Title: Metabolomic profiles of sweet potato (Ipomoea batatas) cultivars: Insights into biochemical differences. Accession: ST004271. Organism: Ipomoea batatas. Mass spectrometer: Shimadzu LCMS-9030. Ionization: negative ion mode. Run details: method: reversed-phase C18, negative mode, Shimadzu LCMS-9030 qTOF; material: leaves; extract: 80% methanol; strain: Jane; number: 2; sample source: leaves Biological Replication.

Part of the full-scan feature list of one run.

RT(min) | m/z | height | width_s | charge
6.09 | 575.3088 | 9.3e2 | 5 | -
6.10 | 673.2161 | 1.7e3 | 6 | -
6.11 | 719.2219 | 2.4e3 | 5 | 1
6.11 | 627.2111 | 3.4e3 | 5 | 1
6.11 | 315.2542 | 1.7e3 | 6 | -
6.11 | 525.2716 | 8.9e2 | 5 | -
6.13 | 263.1655 | 1.2e3 | 4 | -
6.13 | 134.8943 | 9.7e2 | 3 | -
6.17 | 461.2318 | 8.9e2 | 4 | -
6.18 | 545.2971 | 1.5e3 | 3 | -
6.18 | 547.2685 | 1.5e3 | 2 | -
6.19 | 722.5633 | 3.1e3 | 1 | -
6.19 | 722.6408 | 1.2e3 | 1 | -
6.19 | 883.4197 | 1.2e3 | 7 | 1
6.20 | 782.3267 | 9.3e2 | 15 | -
6.20 | 675.5189 | 3.3e3 | 2 | -
6.20 | 723.2913 | 2.6e3 | 2 | -
6.20 | 724.4884 | 1.5e3 | 6 | -
6.21 | 711.5193 | 1.7e3 | 3 | -
6.21 | 724.0027 | 1.4e3 | 3 | -
6.21 | 722.7174 | 2.1e3 | 6 | -
6.21 | 718.5769 | 9.6e2 | 2 | -
6.22 | 793.4331 | 1.2e3 | 5 | -
6.22 | 766.3959 | 1.2e3 | 6 | -
6.22 | 794.4577 | 1.2e3 | 3 | -
6.22 | 725.3242 | 9.6e2 | 3 | -
6.22 | 721.7986 | 3.2e3 | 5 | -
6.22 | 721.9673 | 3.1e3 | 5 | -
6.22 | 722.0326 | 2.9e3 | 5 | -
6.22 | 723.7937 | 2.8e3 | 3 | 1
6.22 | 723.0643 | 2.8e3 | 6 | 1
6.22 | 721.8981 | 2.4e3 | 4 | -
6.22 | 724.2407 | 2.1e3 | 2 | 1
6.22 | 779.2847 | 1.8e3 | 15 | -
6.22 | 712.4778 | 1.8e3 | 5 | -
6.22 | 713.4953 | 1.4e3 | 2 | -
6.22 | 720.3536 | 1.2e3 | 2 | -
6.22 | 724.8318 | 9.5e2 | 5 | -
6.22 | 721.6486 | 3.0e3 | 4 | 2
6.22 | 722.6847 | 2.8e3 | 6 | -
6.22 | 722.6231 | 2.7e3 | 5 | -
6.22 | 722.8124 | 2.4e3 | 4 | -
6.22 | 711.4812 | 1.9e3 | 2 | -
6.22 | 676.5389 | 1.7e3 | 2 | -
6.22 | 712.5090 | 1.7e3 | 3 | -
6.22 | 723.9698 | 1.5e3 | 4 | -
6.22 | 744.3483 | 1.2e3 | 5 | -
6.22 | 724.9050 | 1.2e3 | 4 | -
6.22 | 712.4538 | 1.1e3 | 3 | -
6.23 | 807.4543 | 2.9e3 | 3 | -
6.23 | 807.4924 | 2.4e3 | 3 | -
6.23 | 721.2952 | 1.8e3 | 2 | -
6.23 | 723.7642 | 1.6e3 | 4 | 2
6.23 | 809.4592 | 1.3e3 | 5 | -
6.23 | 725.5380 | 1.0e3 | 2 | -
6.23 | 770.2848 | 9.1e2 | 11 | -
6.23 | 722.0916 | 2.9e3 | 5 | 2
6.23 | 724.2016 | 1.7e3 | 6 | 2
6.23 | 724.5236 | 1.6e3 | 5 | -
6.23 | 774.2839 | 1.3e3 | 7 | -
6.23 | 724.8669 | 1.1e3 | 3 | -
6.23 | 721.1732 | 1.1e3 | 2 | -
6.23 | 787.3506 | 2.1e3 | 15 | 1
6.23 | 713.4835 | 1.7e3 | 4 | -
6.23 | 397.0509 | 1.2e3 | 3 | -
6.23 | 676.2489 | 1.1e3 | 1 | -
6.23 | 724.7376 | 9.2e2 | 5 | -
6.23 | 767.2574 | 8.9e2 | 15 | -
6.24 | 723.5704 | 2.9e3 | 5 | -
6.24 | 724.2960 | 1.7e3 | 4 | -
6.24 | 723.8333 | 1.6e3 | 6 | -
6.24 | 675.2507 | 1.5e3 | 1 | -
6.24 | 677.1560 | 1.3e3 | 6 | -
6.24 | 397.0435 | 1.1e3 | 3 | -
6.24 | 722.1826 | 3.4e3 | 6 | -
6.24 | 722.1268 | 3.4e3 | 4 | -
6.24 | 723.4810 | 2.4e3 | 6 | -
6.25 | 723.2557 | 3.6e3 | 5 | -
6.25 | 807.4802 | 3.4e3 | 1 | -
6.25 | 723.1359 | 3.3e3 | 5 | -
6.25 | 676.2129 | 1.5e3 | 2 | 3
6.25 | 724.9820 | 1.4e3 | 2 | -
6.25 | 716.3442 | 1.4e3 | 6 | -
6.25 | 808.4462 | 1.4e3 | 3 | -
6.25 | 723.7445 | 2.2e3 | 5 | -
6.25 | 675.6436 | 1.4e3 | 2 | -
6.26 | 723.2879 | 3.3e3 | 4 | -
6.26 | 793.4541 | 1.6e3 | 2 | -
6.26 | 722.9049 | 1.4e3 | 5 | -
6.26 | 724.0373 | 1.4e3 | 4 | -
6.26 | 676.1764 | 1.0e3 | 1 | -
6.26 | 809.4363 | 8.9e2 | 1 | -
6.26 | 722.2409 | 3.1e3 | 5 | -
6.26 | 807.4947 | 1.9e3 | 2 | -
6.26 | 743.3458 | 1.8e3 | 15 | -
6.26 | 714.4783 | 1.1e3 | 2 | -
6.26 | 724.7725 | 9.0e2 | 5 | -
6.26 | 721.8342 | 2.2e3 | 6 | -
6.26 | 721.7431 | 1.8e3 | 4 | -
6.26 | 711.4632 | 1.1e3 | 1 | -
6.27 | 713.4995 | 1.3e3 | 2 | -
6.27 | 721.2665 | 1.1e3 | 2 | -
6.27 | 721.7687 | 1.9e3 | 9 | -
6.27 | 721.6143 | 1.5e3 | 2 | -
6.27 | 712.4902 | 1.2e3 | 1 | -
6.28 | 722.4986 | 2.9e3 | 2 | -
6.28 | 793.4668 | 1.1e3 | 3 | -
6.29 | 703.2275 | 1.8e3 | 5 | 1
6.29 | 724.9896 | 9.3e2 | 2 | -
6.29 | 295.2279 | 3.5e3 | 3 | 1
6.29 | 789.1744 | 1.8e3 | 5 | 1
6.30 | 697.3662 | 3.0e3 | 4 | 1
6.30 | 676.5332 | 1.1e3 | 2 | -
6.30 | 722.7060 | 1.9e3 | 1 | -
6.30 | 721.6367 | 1.7e3 | 3 | -
6.31 | 271.2277 | 9.4e2 | 3 | -
6.31 | 722.4997 | 3.1e3 | 7 | -
6.31 | 793.4426 | 1.2e3 | 2 | -
6.31 | 351.2185 | 1.2e3 | 3 | -
6.31 | 547.2691 | 1.3e3 | 3 | -
6.32 | 545.2977 | 1.2e3 | 4 | -
6.32 | 721.7431 | 2.3e3 | 3 | -
6.32 | 497.2527 | 1.5e3 | 7 | -
6.32 | 845.2735 | 9.1e2 | 16 | -
6.33 | 676.5056 | 3.2e3 | 4 | -
6.33 | 722.9341 | 2.5e3 | 5 | 1
6.33 | 841.3255 | 1.9e3 | 16 | -
6.33 | 397.0509 | 1.8e3 | 1 | -
6.34 | 723.5391 | 2.3e3 | 2 | 1
6.34 | 721.8730 | 1.8e3 | 2 | -
6.34 | 676.5470 | 1.7e3 | 4 | -
6.34 | 724.1644 | 1.3e3 | 7 | 2
6.34 | 676.1353 | 1.1e3 | 2 | 3
6.34 | 793.4716 | 1.0e3 | 2 | -
6.34 | 780.2883 | 9.0e2 | 6 | -
6.34 | 808.4483 | 1.5e3 | 2 | -
6.34 | 722.4633 | 1.4e3 | 2 | -
6.34 | 675.6090 | 9.9e2 | 1 | -
6.34 | 722.0319 | 3.5e3 | 4 | -
6.34 | 723.0022 | 3.1e3 | 6 | -
6.34 | 722.3038 | 2.6e3 | 9 | -
6.34 | 811.3239 | 1.5e3 | 15 | -
6.34 | 740.3639 | 9.7e2 | 8 | -
6.35 | 722.2119 | 3.6e3 | 5 | 2
6.35 | 676.2298 | 2.6e3 | 1 | -
6.35 | 808.4860 | 1.9e3 | 2 | -
6.35 | 724.4535 | 1.0e3 | 8 | 2
6.35 | 676.0762 | 9.6e2 | 2 | -
6.35 | 722.7794 | 2.9e3 | 6 | 2
6.35 | 721.8984 | 2.7e3 | 6 | -
6.35 | 722.8755 | 2.1e3 | 5 | -
6.35 | 724.2635 | 1.6e3 | 4 | -
6.35 | 775.3443 | 1.5e3 | 15 | -
6.35 | 724.0373 | 1.5e3 | 4 | -
6.35 | 794.4421 | 1.3e3 | 3 | -
6.35 | 722.7477 | 3.4e3 | 4 | -
6.35 | 443.1410 | 3.2e3 | 6 | 1
6.35 | 722.8130 | 3.0e3 | 5 | -
6.35 | 781.3243 | 2.2e3 | 16 | -
6.35 | 724.7014 | 9.4e2 | 4 | 3
6.36 | 808.4710 | 3.0e3 | 4 | -
6.36 | 722.9065 | 2.4e3 | 2 | -
6.36 | 778.2898 | 1.8e3 | 9 | -
6.36 | 716.3433 | 1.5e3 | 6 | -
6.36 | 724.1037 | 1.2e3 | 5 | -
6.36 | 675.6602 | 1.1e3 | 3 | -
6.36 | 724.9885 | 1.1e3 | 4 | 3
6.36 | 677.1877 | 1.0e3 | 2 | -
6.36 | 721.8342 | 3.4e3 | 4 | 1
6.36 | 722.0918 | 3.3e3 | 4 | 2
6.36 | 723.7431 | 2.9e3 | 3 | -
6.36 | 713.4877 | 2.7e3 | 2 | -
6.36 | 723.4802 | 2.6e3 | 6 | 1
6.36 | 796.3039 | 2.2e3 | 16 | -
6.36 | 809.4588 | 1.8e3 | 1 | -
6.36 | 723.8695 | 1.4e3 | 7 | -
6.36 | 861.2848 | 1.2e3 | 16 | -
6.36 | 725.1145 | 1.1e3 | 3 | 3
6.36 | 676.1737 | 1.0e3 | 2 | -
6.36 | 725.5359 | 9.5e2 | 4 | 2
6.37 | 722.6538 | 3.3e3 | 8 | 1
6.37 | 723.5090 | 3.2e3 | 2 | 2
6.37 | 722.2716 | 3.1e3 | 6 | -
6.37 | 563.2544 | 2.5e3 | 14 | -
6.37 | 712.4725 | 1.3e3 | 5 | -
6.37 | 809.0995 | 1.2e3 | 1 | -
6.37 | 711.6168 | 9.3e2 | 2 | -
6.37 | 808.5735 | 8.8e2 | 3 | -
6.37 | 723.3217 | 3.3e3 | 7 | -
6.37 | 723.7400 | 2.7e3 | 3 | -
6.37 | 791.3021 | 2.4e3 | 9 | -
6.37 | 723.6119 | 2.3e3 | 6 | -
6.37 | 765.3926 | 2.2e3 | 7 | -
6.37 | 808.4488 | 1.8e3 | 3 | -
6.37 | 677.1526 | 1.3e3 | 7 | -
6.37 | 723.9067 | 1.3e3 | 7 | -
6.37 | 724.0720 | 1.3e3 | 8 | 2
6.37 | 714.4815 | 1.0e3 | 4 | -
6.37 | 395.2447 | 1.0e3 | 8 | -
6.37 | 857.3418 | 3.5e3 | 16 | 1
